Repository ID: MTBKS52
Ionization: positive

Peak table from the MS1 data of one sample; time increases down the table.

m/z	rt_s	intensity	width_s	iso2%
100.011	924	4.6e1	7	-
668.619	924	3.1e1	5	-
651.643	924	4.9e1	6	-
470.464	924	4.7e1	4	-
542.529	925	5.8e1	5	-
113.517	925	1.8e1	3	-
581.592	925	7.1e1	3	-
649.624	925	5.7e1	5	-
607.615	925	5.6e1	4	-
663.629	925	4.3e1	4	-
101.500	926	2.2e1	4	-
464.425	926	2.1e1	5	-
662.656	926	8.7e1	6	-
144.984	926	8.2e1	14	-
532.471	926	5.6e1	6	-
627.560	926	2.2e1	3	-
672.649	927	6.9e1	6	-
146.983	927	4.1e1	15	-
115.963	927	2.0e1	3	-
492.457	927	4.7e1	4	-
103.956	927	1.8e1	6	-
559.469	928	3.8e1	5	-
537.525	928	7.1e1	3	-
114.016	928	3.4e1	15	-
615.540	928	2.9e1	4	-
748.733	928	2.1e1	3	-
113.519	928	2.0e1	3	-
619.576	929	5.3e1	3	-
541.540	929	5.2e1	5	-
504.461	929	5.0e1	5	-
523.484	929	4.3e1	4	-
581.581	929	7.1e1	3	-
642.594	929	5.6e1	11	-
525.522	930	7.3e1	4	-
674.645	930	6.4e1	5	-
100.014	930	4.9e1	13	-
140.998	930	7.6e1	9	-
593.569	930	7.1e1	7	-
647.643	930	4.2e1	4	-
537.517	931	7.0e1	4	-
558.486	932	5.7e1	4	-
547.500	932	5.1e1	5	-
665.680	932	4.0e1	4	-
668.656	932	3.9e1	6	-
470.456	932	3.6e1	5	-
694.635	932	2.2e1	5	-
700.658	933	5.2e1	5	-
494.465	933	7.0e1	4	-
427.306	933	4.6e1	6	-
660.641	934	7.5e1	4	-
513.516	934	4.6e1	5	-
499.508	934	3.0e1	4	-
679.645	934	3.6e1	3	-
101.009	934	2.9e1	6	-
586.521	935	7.3e1	4	-
649.633	935	5.5e1	4	-
145.959	935	4.4e1	5	-
485.477	935	3.3e1	4	-
626.601	935	7.1e1	5	-
492.458	935	4.3e1	4	-
746.713	935	3.5e1	6	-
662.673	936	8.4e1	6	-
628.579	936	7.9e1	9	-
708.731	936	2.8e1	5	-
520.477	936	8.5e1	7	-
581.574	936	7.8e1	6	-
504.458	936	4.3e1	4	-
498.497	937	8.1e1	7	-
486.501	937	3.5e1	3	-
684.654	938	4.6e1	2	-
612.623	938	6.3e1	5	-
561.516	938	5.2e1	4	-
655.561	938	2.3e1	9	-
532.484	939	8.1e1	5	-
535.501	939	6.7e1	8	-
623.620	939	6.6e1	4	-
413.243	939	2.5e1	4	-
577.545	939	8.4e1	5	-
615.561	939	4.8e1	5	-
701.641	939	2.6e1	5	-
509.483	940	5.3e1	6	-
145.956	940	4.2e1	3	-
705.663	940	2.5e1	5	-
532.476	940	7.0e1	4	-
670.593	940	4.4e1	5	-
444.461	940	2.2e1	3	-
759.741	940	1.3e1	4	-
697.732	940	1.3e1	4	-
112.519	941	7.4e1	13	-
611.658	941	3.9e1	6	-
144.986	942	8.3e1	13	-
572.514	942	7.0e1	3	-
504.464	942	4.1e1	3	-
146.983	943	4.9e1	11	-
478.412	943	2.3e1	6	-
101.009	943	1.7e1	12	-
678.678	944	8.9e1	9	-
645.609	944	5.0e1	3	-
732.691	944	3.1e1	5	-
541.549	944	6.1e1	5	-
677.664	944	4.3e1	9	-
657.597	944	3.2e1	6	-
158.973	945	3.5e1	4	-
542.541	945	7.2e1	6	-
656.606	945	6.0e1	2	-
558.502	946	7.3e1	8	-
482.476	946	6.6e1	7	-
495.466	946	3.6e1	4	-
652.673	946	8.3e1	7	-
702.686	946	6.0e1	4	-
101.512	946	2.4e1	2	-
633.613	947	7.4e1	9	-
640.608	947	6.7e1	4	-
399.297	947	2.3e1	4	-
143.964	947	8.5e1	9	-
692.689	947	6.2e1	5	-
145.961	948	4.3e1	5	-
742.675	948	3.3e1	4	-
186.983	948	7.8e1	2	-
523.497	948	6.6e1	7	-
541.550	949	6.7e1	5	-
704.702	949	6.5e1	4	-
641.571	949	3.5e1	7	-
741.733	949	1.4e1	3	-
595.590	949	7.8e1	2	-
689.673	949	5.2e1	5	-
338.344	950	6.7e1	3	-
730.705	950	3.9e1	5	-
688.670	950	7.1e1	3	-
113.020	950	5.2e1	3	-
718.726	951	4.3e1	4	-
656.611	951	7.9e1	4	-
443.320	952	2.9e1	5	-
100.015	952	3.1e1	4	-
569.573	953	8.0e1	11	-
519.476	953	2.7e1	3	-
498.497	953	8.3e1	5	-
549.523	953	6.6e1	4	-
611.604	953	6.3e1	5	-
514.514	953	4.9e1	3	-
145.961	953	3.2e1	3	-
758.715	953	2.7e1	5	-
100.012	953	2.5e1	8	-
143.961	954	7.0e1	5	-
631.595	954	5.9e1	7	-
544.481	954	5.0e1	3	-
472.486	955	3.4e1	4	-
103.961	955	2.4e1	4	-
688.675	956	7.6e1	4	-
663.641	956	7.2e1	4	-
716.706	956	5.4e1	4	-
516.427	956	3.6e1	5	-
486.488	956	3.6e1	4	-
744.721	956	2.7e1	4	-
738.732	957	2.1e1	4	-
563.541	957	9.1e1	4	-
692.686	958	6.7e1	4	-
675.655	958	4.5e1	3	-
113.015	958	3.8e1	5	-
755.685	958	1.7e1	4	-
659.613	958	5.6e1	6	-
103.956	958	2.2e1	4	-
676.653	959	8.0e1	5	-
679.654	959	4.8e1	5	-
111.524	959	7.2e1	7	-
186.980	959	6.8e1	9	-
572.512	959	6.6e1	3	-
430.899	959	3.4e1	4	-
472.475	959	2.4e1	3	-
450.413	959	2.4e1	5	-
226.956	960	7.6e1	4	-
680.682	960	6.7e1	4	-
587.534	960	5.9e1	5	-
555.563	960	8.4e1	4	-
589.542	960	7.4e1	10	-
647.627	960	6.8e1	7	-
143.963	960	6.6e1	7	-
558.494	960	6.6e1	7	-
528.543	960	5.8e1	4	-
655.588	960	3.7e1	3	-
541.537	961	7.3e1	5	-
146.982	961	4.8e1	4	-
523.502	961	4.7e1	5	-
724.696	961	4.4e1	5	-
656.603	961	8.9e1	6	-
635.635	961	8.6e1	3	-
498.502	961	8.6e1	6	-
158.969	962	4.8e1	6	-
313.246	962	2.4e1	4	-
112.518	962	4.1e1	12	-
103.962	962	2.4e1	4	-
566.859	962	2.1e1	4	-
597.603	963	5.8e1	4	-
677.674	963	5.2e1	8	-
480.452	963	4.4e1	6	-
102.089	963	2.9e1	11	-
586.534	963	7.9e1	9	-
482.463	963	6.1e1	9	-
730.712	964	4.8e1	4	-
142.995	964	2.2e1	5	-
688.681	964	8.3e1	5	-
100.508	964	5.9e1	11	-
696.638	964	4.1e1	3	-
468.459	964	3.5e1	4	-
484.468	965	5.3e1	3	-
684.623	965	4.4e1	6	-
698.621	965	3.3e1	5	-
591.560	966	8.4e1	8	-
690.702	966	8.3e1	6	-
103.954	966	2.1e1	5	-
572.509	966	7.0e1	3	-
496.483	967	7.9e1	4	-
146.984	967	5.1e1	5	-
516.451	967	2.2e1	4	-
141.960	968	7.1e1	5	-
519.460	968	4.2e1	7	-
706.688	968	5.0e1	4	-
732.722	968	4.5e1	6	-
139.987	968	3.9e1	5	-
680.675	969	7.1e1	7	-
575.523	970	7.8e1	6	-
605.557	970	7.5e1	6	-
496.493	971	8.3e1	4	-
537.519	971	6.7e1	5	-
720.716	971	4.2e1	5	-
557.446	971	3.0e1	2	-
143.962	971	4.8e1	4	-
667.746	971	2.2e1	4	-
643.575	972	6.1e1	5	-
689.675	972	4.5e1	5	-
802.806	973	2.6e1	4	-
726.643	973	2.5e1	4	-
141.964	973	8.5e1	6	-
497.495	973	3.9e1	5	-
736.692	973	2.7e1	5	-
718.706	974	5.0e1	6	-
492.444	974	4.3e1	6	-
406.331	974	9.0e1	4	-
569.582	974	8.5e1	7	-
647.625	974	7.0e1	4	-
631.597	974	6.4e1	6	-
509.468	974	4.1e1	3	-
100.510	974	3.7e1	8	-
338.320	974	2.6e1	5	-
507.487	974	2.5e1	5	-
115.089	975	2.8e1	3	-
628.576	975	7.7e1	3	-
640.570	975	5.2e1	4	-
669.577	975	2.4e1	4	-
686.653	976	7.3e1	4	-
585.576	976	3.2e1	4	-
713.677	976	2.6e1	5	-
147.939	976	2.0e1	5	-
470.473	977	4.0e1	5	-
571.579	977	3.3e1	4	-
427.365	977	1.8e1	4	-
635.611	977	7.8e1	5	-
530.469	978	5.1e1	3	-
110.017	978	2.7e1	3	-
362.910	978	2.4e1	7	-
680.664	979	6.4e1	3	-
223.993	979	2.9e1	6	-
384.349	979	2.5e1	4	-
619.588	979	9.0e1	8	-
546.498	979	8.5e1	3	-
537.513	979	7.8e1	9	-
468.433	979	3.2e1	9	-
477.401	980	1.6e1	5	-
532.468	981	6.0e1	4	-
689.654	981	5.1e1	6	-
505.453	981	2.7e1	4	-
112.519	981	1.6e1	5	-
586.537	981	7.3e1	3	-
730.703	981	4.1e1	5	-
746.731	981	3.4e1	4	-
102.089	981	3.4e1	5	-
103.959	981	2.6e1	6	-
700.661	982	6.1e1	8	-
494.472	982	5.1e1	4	-
563.564	982	4.4e1	6	-
313.236	982	2.3e1	4	-
584.567	982	8.2e1	8	-
184.982	982	7.0e1	6	-
556.587	982	6.2e1	3	-
496.488	983	8.5e1	8	-
692.682	983	7.6e1	5	-
443.360	983	2.5e1	6	-
551.531	983	8.9e1	9	-
637.637	983	6.6e1	9	-
546.502	984	7.3e1	6	-
680.678	984	7.3e1	6	-
667.665	984	4.8e1	6	-
724.706	984	3.2e1	3	-
490.421	984	2.7e1	6	-
906.804	984	1.3e1	4	-
406.325	985	7.9e1	5	-
694.679	985	5.9e1	4	-
654.684	985	4.4e1	5	-
110.021	985	2.7e1	3	-
399.297	985	3.8e1	3	-
611.474	985	2.2e1	4	-
555.551	986	6.3e1	5	-
482.464	986	5.1e1	15	-
684.606	986	4.8e1	6	-
149.931	986	2.2e1	5	-
653.655	986	5.0e1	4	-
701.617	986	4.1e1	4	-
129.989	986	3.6e1	16	-
577.538	987	7.7e1	5	-
485.366	987	2.6e1	3	-
583.584	988	7.8e1	6	-
111.523	988	2.3e1	4	-
658.642	988	8.0e1	3	-
623.607	988	7.7e1	5	-
523.507	988	5.0e1	3	-
628.590	989	8.5e1	7	-
603.562	989	7.9e1	4	-
537.521	989	6.7e1	6	-
681.651	989	3.3e1	6	-
398.317	989	1.8e1	5	-
600.555	990	7.3e1	3	-
700.677	990	5.7e1	4	-
484.473	990	4.5e1	6	-
699.657	990	3.4e1	3	-
553.539	990	7.3e1	3	-
511.493	991	4.1e1	7	-
619.586	991	9.1e1	6	-
591.553	991	8.5e1	6	-
614.558	991	8.1e1	8	-
572.485	991	3.8e1	3	-
516.446	991	2.6e1	4	-
565.557	992	8.4e1	9	-
637.611	992	7.3e1	4	-
570.569	992	8.0e1	6	-
634.892	992	3.6e1	4	-
497.476	992	3.1e1	4	-
384.352	992	2.4e1	7	-
265.961	993	8.9e1	4	-
688.656	993	8.0e1	5	-
546.491	993	6.8e1	5	-
531.417	993	4.9e1	4	-
102.087	993	3.6e1	4	-
129.986	993	3.4e1	5	-
703.699	993	3.3e1	4	-
612.567	994	8.4e1	5	-
537.511	994	7.5e1	3	-
738.682	994	2.4e1	5	-
730.705	995	4.6e1	4	-
705.660	995	3.8e1	5	-
115.087	996	6.3e1	8	-
146.983	996	4.9e1	4	-
695.632	996	3.1e1	4	-
729.654	996	1.9e1	3	-
574.502	997	7.9e1	5	-
696.653	997	6.3e1	4	-
555.563	997	6.2e1	4	-
103.960	997	3.0e1	7	-
535.507	997	5.6e1	5	-
716.706	997	5.5e1	6	-
485.384	997	4.8e1	4	-
743.700	997	2.2e1	8	-
537.525	998	5.5e1	5	-
443.315	998	3.8e1	4	-
678.675	998	8.3e1	5	-
617.573	999	6.4e1	5	-
492.447	999	3.5e1	3	-
631.584	1000	7.2e1	4	-
721.600	1000	3.9e1	4	-
429.223	1000	3.4e1	5	-
732.753	1000	3.2e1	4	-
478.437	1000	2.6e1	4	-
533.493	1001	4.3e1	6	-
537.941	1001	3.2e1	5	-
422.341	1001	2.6e1	4	-
462.836	1001	2.1e1	4	-
674.638	1001	8.5e1	6	-
560.520	1002	8.5e1	4	-
688.670	1002	8.1e1	6	-
719.652	1002	2.8e1	3	-
504.448	1002	2.7e1	5	-
577.537	1003	8.3e1	4	-
483.461	1003	2.1e1	6	-
510.498	1003	7.7e1	9	-
691.681	1004	5.2e1	5	-
673.650	1004	4.5e1	5	-
492.434	1004	3.2e1	4	-
512.518	1004	7.5e1	3	-
496.486	1004	7.2e1	3	-
719.719	1004	3.2e1	5	-
712.642	1004	2.5e1	4	-
672.638	1005	8.9e1	8	-
605.549	1005	8.1e1	4	-
704.697	1005	7.9e1	4	-
652.634	1005	7.8e1	5	-
561.516	1005	6.0e1	6	-
718.677	1005	5.2e1	6	-
563.523	1006	6.6e1	6	-
586.525	1007	8.3e1	3	-
631.584	1007	7.4e1	4	-
528.541	1007	5.3e1	4	-
